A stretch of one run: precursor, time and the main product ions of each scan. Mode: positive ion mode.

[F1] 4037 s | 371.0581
{"mzs": [194.9968, 294.9699, 311.0033, 328.9813, 353.0296, 355.0752], "intensities": [23, 10, 9, 100, 21, 7]}

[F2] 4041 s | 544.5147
{"mzs": [261.1745, 263.1764, 278.2194, 280.2370, 282.2606, 446.4179, 460.4678, 509.4795, 526.5186, 527.4994], "intensities": [7, 8, 4, 13, 14, 7, 5, 7, 100, 22]}

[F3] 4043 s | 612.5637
{"mzs": [221.0857, 239.0960, 264.2713, 313.2772, 355.0722, 357.0719, 444.1847, 499.2445, 500.2476, 556.3107], "intensities": [4, 4, 58, 6, 7, 13, 8, 20, 100, 32]}

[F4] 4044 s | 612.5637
{"mzs": [264.3324, 297.3032, 313.3038, 339.3361, 355.0457, 356.1317, 357.1487, 451.5291, 500.3887, 535.6588, 555.4364, 556.3884, 577.5912, 594.6606, 595.6139], "intensities": [16, 4, 81, 71, 6, 4, 7, 6, 6, 5, 10, 66, 100, 35, 88]}

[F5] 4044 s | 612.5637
{"mzs": [264.3086, 311.3269, 313.2956, 339.3471, 355.0920, 357.0902, 423.4634, 500.3653, 555.3799, 556.4061, 577.5986, 594.6793, 595.6408], "intensities": [14, 4, 88, 76, 4, 10, 4, 8, 9, 72, 97, 41, 100]}

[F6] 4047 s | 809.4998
{"mzs": [184.0454, 339.9753, 417.4423, 435.4487, 668.7126, 749.6178, 790.9178, 791.9220, 792.6753], "intensities": [17, 15, 49, 100, 7, 8, 4, 9, 22]}

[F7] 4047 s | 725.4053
{"mzs": [325.3903, 333.3202, 340.0339, 351.3579, 364.3203, 365.3678, 440.4936, 706.8134, 707.9197, 708.5819], "intensities": [8, 29, 30, 100, 6, 4, 6, 11, 35, 53]}

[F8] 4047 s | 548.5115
{"mzs": [95.0867, 97.1022, 109.1022, 111.1178, 247.2452, 264.2714, 265.2555, 281.2981, 282.2821, 284.2978, 309.3292, 310.3336], "intensities": [6, 4, 5, 4, 8, 7, 14, 20, 39, 100, 17, 21]}

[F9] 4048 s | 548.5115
{"mzs": [265.2934, 281.3283, 282.3075, 283.2929, 284.3136, 309.3324, 310.3416, 475.4400, 530.6219, 531.5840], "intensities": [9, 12, 100, 4, 71, 13, 12, 33, 50, 12]}

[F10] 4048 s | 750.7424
{"mzs": [95.0864, 176.0487, 184.0753, 185.0790, 186.0797, 187.0837, 190.0644, 361.2774, 387.2921, 444.1777, 617.4501], "intensities": [5, 9, 100, 34, 29, 8, 13, 8, 16, 7, 9]}

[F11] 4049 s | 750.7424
{"mzs": [184.0592, 185.0777, 186.0878, 190.0407, 361.3829, 364.3502, 370.2757, 387.4127, 390.3905, 411.4040, 479.5804, 481.5314, 545.4598, 558.4875, 609.6409, 614.5521, 617.5137, 627.7675, 663.6105, 678.6708, 732.7485, 733.7859], "intensities": [24, 10, 7, 15, 17, 48, 9, 21, 42, 8, 8, 8, 15, 9, 9, 27, 25, 12, 8, 9, 53, 100]}

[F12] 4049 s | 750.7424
{"mzs": [184.0147, 185.1211, 361.3359, 364.3124, 370.2772, 387.2984, 390.3709, 411.3453, 451.3631, 479.5094, 480.6544, 508.5772, 545.4407, 609.5541, 614.5810, 617.4879, 627.6334, 638.1746, 663.3973, 715.9111, 732.6932, 733.8020], "intensities": [29, 9, 11, 38, 7, 19, 53, 6, 10, 8, 7, 7, 10, 11, 22, 33, 14, 6, 8, 9, 52, 100]}

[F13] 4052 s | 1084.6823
{"mzs": [955.5814, 1011.5769, 1028.6188, 1067.6355], "intensities": [5, 61, 12, 100]}

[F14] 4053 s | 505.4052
{"mzs": [152.0166, 220.1908, 235.2179, 241.2914, 369.1520, 407.1630, 410.2883, 418.2011, 433.2861, 450.1443, 455.5483, 459.3805, 469.5268, 474.1909, 487.4250, 488.3420], "intensities": [7, 5, 6, 12, 56, 5, 9, 35, 12, 100, 10, 11, 14, 84, 87, 33]}

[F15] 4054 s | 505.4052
{"mzs": [151.9318, 217.1906, 220.1210, 235.1491, 240.1804, 241.2466, 283.2524, 313.1190, 369.2499, 387.2321, 410.3158, 417.9967, 433.3458, 445.4265, 449.5228, 450.1512, 455.4960, 459.5215, 469.5150, 474.1727, 487.5490, 488.4300], "intensities": [10, 5, 8, 8, 24, 15, 8, 7, 56, 5, 7, 37, 12, 4, 9, 100, 21, 6, 7, 98, 100, 38]}

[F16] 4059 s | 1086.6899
{"mzs": [957.6455, 1012.6146, 1013.6416, 1069.1403, 1069.7439, 1070.4838], "intensities": [5, 10, 58, 11, 100, 5]}

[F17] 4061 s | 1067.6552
{"mzs": [843.4017, 899.4655, 955.5288, 1011.5907], "intensities": [21, 42, 100, 18]}

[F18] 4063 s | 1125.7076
{"mzs": [612.6235, 635.5349, 636.7573, 788.9573, 843.4470, 861.8955, 899.6003, 919.9933, 955.5955, 1011.7042, 1013.3148, 1067.7155, 1068.7734, 1069.7905, 1089.8695, 1107.1307, 1108.0212], "intensities": [4, 8, 6, 5, 5, 4, 26, 9, 64, 100, 7, 27, 47, 39, 8, 19, 11]}

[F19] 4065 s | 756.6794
{"mzs": [184.1556, 364.2582, 365.3107, 367.3648, 390.2996, 392.3947, 393.3908, 418.3819, 423.4323, 483.5617, 593.6187, 615.5991, 679.6962, 697.6604, 721.4481, 738.8269, 739.7247], "intensities": [5, 47, 19, 25, 100, 32, 16, 14, 9, 8, 8, 13, 9, 5, 7, 37, 16]}

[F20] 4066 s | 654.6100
{"mzs": [171.1429, 199.1365, 227.1786, 255.2421, 297.2232, 311.3062, 339.3064, 367.4135, 395.4826, 409.4646, 423.4533, 437.4438, 451.4803, 465.4653, 493.5215, 507.5231, 521.6149, 635.7363, 636.8422, 637.5474], "intensities": [4, 10, 8, 5, 6, 6, 5, 6, 5, 4, 5, 12, 6, 21, 34, 11, 15, 6, 26, 100]}

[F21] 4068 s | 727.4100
{"mzs": [333.3829, 335.3802, 340.0623, 342.0455, 351.3123, 353.3696, 365.2648, 468.3704, 709.1575, 710.2860], "intensities": [21, 9, 9, 16, 67, 54, 5, 4, 12, 100]}

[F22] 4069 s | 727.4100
{"mzs": [179.2077, 333.3721, 334.3032, 335.4167, 340.0386, 340.9926, 342.0091, 351.4185, 352.3841, 353.4370, 454.4198, 708.9336, 710.2285], "intensities": [4, 23, 12, 12, 22, 10, 22, 82, 31, 41, 5, 6, 100]}

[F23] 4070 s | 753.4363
{"mzs": [297.1436, 311.3846, 340.0588, 361.4189, 379.3718, 392.3685, 393.4163, 494.5887, 508.5883, 522.6176, 612.7679, 616.5419, 629.6173, 645.7764, 710.6111, 734.9192, 735.7114, 736.4899], "intensities": [5, 6, 19, 44, 100, 13, 8, 6, 6, 6, 20, 9, 4, 5, 6, 8, 37, 45]}

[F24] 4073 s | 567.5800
{"mzs": [281.2512, 282.2588, 283.2466, 284.2272, 299.2392, 300.2578, 301.2879, 309.3116, 310.2955, 311.2962, 312.2755, 327.2841, 328.3254, 329.3071, 495.4493, 549.5563], "intensities": [47, 90, 58, 11, 12, 29, 15, 47, 100, 77, 11, 13, 30, 22, 10, 46]}

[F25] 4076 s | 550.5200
{"mzs": [283.3473, 284.3211, 442.6664, 460.5412, 476.4202, 477.4574, 478.5210, 495.5839, 514.5990, 532.5667, 533.5970], "intensities": [7, 38, 5, 30, 49, 66, 100, 13, 5, 42, 18]}

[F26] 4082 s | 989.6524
{"mzs": [289.1873, 437.5286, 549.6467, 593.7633, 597.5782, 633.6104, 637.6431, 639.4128, 651.6609, 678.0410, 723.7252, 750.0594, 907.2852, 908.7402, 917.8081, 936.5585, 938.8840, 944.0870, 954.0367, 971.2369, 971.9996, 973.0667], "intensities": [18, 16, 27, 14, 17, 13, 17, 18, 18, 15, 23, 14, 19, 54, 15, 23, 13, 15, 22, 17, 100, 35]}

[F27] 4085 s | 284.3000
{"mzs": [158.1079, 179.1742, 247.3046, 248.2341, 249.2118, 266.2437, 267.2350], "intensities": [6, 4, 6, 17, 48, 38, 100]}

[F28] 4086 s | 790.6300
{"mzs": [184.0292, 184.9926, 186.0038, 734.3976], "intensities": [100, 26, 8, 4]}

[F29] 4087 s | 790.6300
{"mzs": [184.0061, 184.9789, 185.9785, 734.3325], "intensities": [100, 26, 8, 8]}

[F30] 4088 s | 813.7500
{"mzs": [184.0358, 185.0638, 651.7842, 795.6913, 796.8562], "intensities": [100, 4, 7, 26, 9]}

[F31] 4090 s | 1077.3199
{"mzs": [480.6854, 486.5217, 493.5670, 498.3485, 517.5463, 659.9399, 663.7844, 683.8367, 701.1050, 763.9382, 777.4850, 821.6926, 839.5438, 872.0818, 994.5332, 1003.7417, 1006.0734, 1020.9641, 1042.5190, 1058.9244, 1060.0085, 1060.9232], "intensities": [23, 16, 17, 99, 16, 16, 14, 14, 18, 14, 24, 13, 30, 24, 14, 15, 20, 19, 29, 52, 100, 15]}

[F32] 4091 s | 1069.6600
{"mzs": [732.2804, 733.2838, 787.3395, 788.3428, 789.3458, 843.4041, 844.4066, 845.4098, 899.4666, 900.4683, 901.4730, 956.5325, 957.5366], "intensities": [7, 6, 7, 31, 39, 12, 63, 100, 4, 31, 67, 16, 53]}

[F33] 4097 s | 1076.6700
{"mzs": [365.2313, 431.6632, 498.7051, 499.6543, 526.4901, 610.3909, 691.9552, 803.9746, 834.0017, 858.9691, 907.0458, 967.8589, 981.4062, 982.3789, 988.2886, 1016.9095, 1026.9329, 1034.5148, 1042.4299, 1058.1631, 1060.1649, 1067.8723], "intensities": [40, 35, 45, 48, 33, 55, 39, 42, 50, 77, 33, 37, 33, 56, 33, 54, 30, 26, 25, 100, 26, 30]}

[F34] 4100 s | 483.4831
{"mzs": [95.0868, 97.1021, 99.9450, 100.9924, 107.0107, 111.1177, 117.0395, 254.7453, 425.7977, 463.8137, 470.3068], "intensities": [43, 100, 28, 25, 28, 47, 43, 30, 30, 31, 32]}

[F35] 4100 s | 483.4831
{"mzs": [411.4363, 465.5009, 466.5215, 483.4858], "intensities": [23, 100, 7, 28]}

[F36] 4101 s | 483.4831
{"mzs": [411.4672, 465.5397, 466.5650, 483.4794], "intensities": [24, 100, 8, 30]}

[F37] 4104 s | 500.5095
{"mzs": [270.2277, 291.3642, 327.7165, 356.4163, 360.2505, 363.4006, 411.1399, 413.3470, 421.2110, 423.1241, 427.1432, 428.4568, 442.3362, 443.2845, 444.2525, 445.3388, 458.4146, 465.3191, 482.4780, 483.4316, 486.7540, 492.1728], "intensities": [6, 6, 12, 6, 6, 7, 6, 7, 6, 10, 6, 11, 6, 6, 35, 16, 8, 18, 51, 100, 12, 7]}

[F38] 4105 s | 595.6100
{"mzs": [310.3434, 311.2966, 312.2900, 327.3393, 328.3229, 329.3344, 576.6627, 577.6328], "intensities": [100, 53, 8, 17, 29, 11, 6, 14]}

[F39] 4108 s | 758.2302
{"mzs": [149.0466, 167.0574, 184.0755, 221.0868, 223.0663, 225.0455, 239.0977, 281.0544, 285.0132, 299.0653, 341.0218, 344.9804, 355.0739, 359.0325, 415.0416, 429.0936, 475.0097, 503.1127], "intensities": [55, 26, 49, 29, 4, 31, 26, 41, 13, 100, 24, 18, 43, 75, 48, 17, 7, 5]}

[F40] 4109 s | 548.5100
{"mzs": [265.3252, 282.2962, 283.3040, 284.3165, 475.4202, 530.5915, 531.6604, 548.5076], "intensities": [9, 66, 34, 52, 26, 100, 31, 14]}

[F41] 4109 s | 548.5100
{"mzs": [265.2289, 281.3128, 282.2812, 283.2740, 284.3062, 475.4902, 530.5873, 531.6096], "intensities": [9, 7, 66, 25, 52, 19, 100, 27]}

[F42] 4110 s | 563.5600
{"mzs": [237.0944, 281.2550, 282.2456, 293.1868, 307.2802, 473.5050, 489.5396, 491.4849, 509.5393, 545.6152, 563.5546], "intensities": [4, 7, 11, 6, 9, 15, 22, 15, 100, 12, 19]}

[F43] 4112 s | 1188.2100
{"mzs": [309.2465, 310.3294, 593.6183, 594.7777, 595.6832, 756.9388, 786.8076, 804.5973, 848.2650, 852.6346, 878.5328, 892.8510, 1002.9066, 1034.8533, 1035.7997, 1122.5679, 1145.8848, 1152.9600, 1155.7526, 1158.1703, 1170.0287, 1171.2346], "intensities": [30, 39, 77, 100, 62, 27, 27, 78, 32, 70, 29, 27, 43, 28, 47, 34, 30, 55, 29, 39, 83, 34]}

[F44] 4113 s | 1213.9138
{"mzs": [465.1996, 593.8120, 627.6608, 628.7525, 631.6927, 680.8185, 749.7323, 772.5760, 826.6094, 852.5320, 853.5017, 854.5791, 861.7051, 878.3060, 961.6193, 972.2549, 1025.1343, 1042.7786, 1184.9509, 1195.8123], "intensities": [5, 9, 15, 9, 4, 4, 4, 4, 6, 64, 100, 9, 4, 7, 11, 6, 5, 5, 4, 40]}

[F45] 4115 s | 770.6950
{"mzs": [184.0538, 309.3597, 364.3134, 385.2791, 390.4444, 423.5145, 437.4865, 474.2973, 475.4142, 497.4833, 552.5837, 607.7466, 629.6487, 665.6868, 693.8221, 711.6576, 734.8706, 735.8093, 741.3356, 752.0494, 752.8138, 753.7269], "intensities": [67, 23, 17, 21, 13, 18, 15, 21, 24, 26, 11, 47, 100, 17, 12, 15, 11, 19, 18, 17, 64, 41]}

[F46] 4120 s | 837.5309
{"mzs": [184.0527, 340.0179, 445.5137, 463.4773, 643.4475, 777.7051, 778.8082, 818.8423, 819.7736, 820.5989], "intensities": [13, 14, 61, 100, 7, 13, 4, 5, 14, 14]}

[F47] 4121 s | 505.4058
{"mzs": [281.2326, 283.1420, 369.2409, 375.4454, 418.2118, 431.3907, 449.2377, 450.2769, 459.5472, 469.5696, 474.1866, 477.5757, 487.5018, 488.3916, 489.0671, 496.7131], "intensities": [5, 5, 6, 4, 5, 4, 10, 11, 7, 8, 16, 5, 100, 64, 7, 4]}

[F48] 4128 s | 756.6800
{"mzs": [103.9774, 184.0754, 202.1509, 289.9618, 308.0190, 367.3244, 425.3551, 483.3743, 511.4099, 528.1213, 738.7158], "intensities": [6, 100, 5, 6, 5, 11, 5, 14, 6, 5, 9]}

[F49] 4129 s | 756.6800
{"mzs": [184.0874, 390.3692, 392.3619, 451.4658, 455.4259, 479.5858, 483.4821, 492.5800, 497.4635, 511.3669, 551.6362, 603.6119, 615.6729, 665.7300, 679.6173, 693.7017, 697.5995, 700.6140, 721.6721, 737.9982, 738.7600, 739.6151], "intensities": [10, 31, 9, 21, 9, 9, 55, 20, 12, 9, 39, 9, 10, 9, 18, 9, 14, 11, 24, 23, 100, 84]}

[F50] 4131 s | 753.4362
{"mzs": [339.9877, 361.4385, 378.3201, 379.4010, 734.9327, 736.2263], "intensities": [21, 35, 5, 100, 13, 63]}

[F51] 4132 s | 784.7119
{"mzs": [184.0101, 343.2549, 390.3391, 395.3331, 399.2285, 423.4980, 427.3576, 451.4533, 483.2671, 511.5788, 621.6238, 643.6865, 651.7489, 679.7028, 693.7014, 707.6151, 725.6896, 739.8466, 749.6648, 752.4962, 766.8651, 767.6697], "intensities": [100, 15, 82, 46, 31, 31, 9, 18, 11, 14, 10, 13, 9, 15, 12, 27, 36, 10, 25, 20, 74, 78]}

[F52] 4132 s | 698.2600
{"mzs": [149.0464, 167.0571, 221.0865, 225.0452, 239.0973, 281.0539, 285.0102, 295.1064, 299.0649, 311.2975, 312.3014, 313.1159, 355.0729, 369.1245], "intensities": [67, 34, 81, 100, 72, 23, 4, 22, 64, 20, 10, 8, 10, 7]}

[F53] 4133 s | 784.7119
{"mzs": [184.0404, 343.1386, 390.1941, 395.3837, 399.3345, 409.3986, 423.4300, 451.5547, 483.4264, 511.3842, 522.3153, 637.6401, 643.5991, 679.5601, 707.6899, 721.7198, 725.6016, 749.7086, 752.5178, 765.8695, 766.7395, 767.6433], "intensities": [79, 11, 100, 31, 31, 12, 23, 15, 11, 19, 13, 10, 16, 14, 22, 11, 20, 21, 17, 11, 58, 60]}

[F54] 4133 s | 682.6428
{"mzs": [90.8779, 123.1178, 181.0290, 198.8040, 258.0977, 264.2718, 283.3490, 297.2785, 311.2995, 319.8732, 341.3088, 342.3122, 349.8839, 369.1854, 370.1901, 371.1952, 385.8422, 435.1529, 534.8281, 626.2932, 637.3133, 664.6235], "intensities": [19, 20, 34, 22, 19, 70, 20, 31, 40, 22, 43, 45, 19, 41, 51, 49, 20, 26, 21, 100, 25, 26]}

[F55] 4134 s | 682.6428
{"mzs": [227.2216, 283.3094, 297.3329, 311.3274, 341.3083, 353.3097, 381.3867, 397.3138, 398.3241, 409.4622, 437.5062, 465.5063, 479.5641, 493.5105, 507.6075, 521.4926, 626.3682, 637.4904, 646.8148, 653.4665, 664.6858, 665.6234], "intensities": [13, 14, 8, 16, 23, 7, 9, 6, 8, 11, 26, 35, 22, 51, 13, 18, 11, 24, 8, 17, 65, 100]}

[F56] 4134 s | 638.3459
{"mzs": [283.2659, 337.0273, 393.0899, 394.0938, 525.1851, 526.1888, 581.2475, 582.2515], "intensities": [4, 4, 8, 6, 10, 27, 14, 100]}

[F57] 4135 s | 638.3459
{"mzs": [581.3520, 582.3146, 619.7271, 620.8398, 621.4562], "intensities": [22, 100, 5, 8, 14]}

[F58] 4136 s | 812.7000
{"mzs": [184.0395, 539.5194, 553.5818, 567.5613, 581.5217, 595.5132, 609.6207, 623.6840, 632.7675, 637.5853, 650.7878, 651.5886, 665.6030, 777.8167, 794.7288, 795.7207], "intensities": [29, 8, 7, 8, 4, 7, 8, 7, 17, 8, 5, 6, 5, 6, 100, 21]}

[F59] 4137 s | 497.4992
{"mzs": [425.4641, 479.5255, 480.5302], "intensities": [30, 100, 26]}

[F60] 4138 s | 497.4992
{"mzs": [407.3904, 425.4133, 441.3115, 478.8972, 479.5232, 480.4766], "intensities": [5, 39, 6, 5, 100, 29]}

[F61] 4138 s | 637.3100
{"mzs": [393.0908, 525.1858, 581.2495, 637.3118], "intensities": [6, 18, 100, 38]}

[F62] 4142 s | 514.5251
{"mzs": [97.1022, 111.1484, 117.0210, 120.9163, 129.1624, 142.1200, 167.1906, 195.9725, 334.3737, 363.2056, 378.7098, 380.2666, 463.4441], "intensities": [100, 64, 85, 58, 66, 72, 74, 71, 81, 66, 75, 68, 65]}

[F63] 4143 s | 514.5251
{"mzs": [248.1463, 303.3360, 326.2172, 380.2631, 382.1317, 405.3492, 442.4306, 451.3883, 453.9751, 458.2892, 459.4546, 465.5710, 470.9644, 472.3680, 478.5630, 479.5326, 487.3363, 493.9266, 496.5606, 497.4994, 498.1969, 505.4775], "intensities": [8, 8, 11, 9, 8, 10, 13, 9, 9, 12, 10, 8, 8, 11, 12, 12, 9, 7, 100, 100, 18, 18]}

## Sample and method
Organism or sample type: Mus musculus
Acquired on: LTQ Orbitrap Velos
Preparation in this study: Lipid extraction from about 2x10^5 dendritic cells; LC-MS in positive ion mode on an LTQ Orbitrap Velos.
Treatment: mock inoculum
Material: dendritic cells
Method: lipidomics, positive mode, LTQ Orbitrap Velos
Time: 4 h
Study: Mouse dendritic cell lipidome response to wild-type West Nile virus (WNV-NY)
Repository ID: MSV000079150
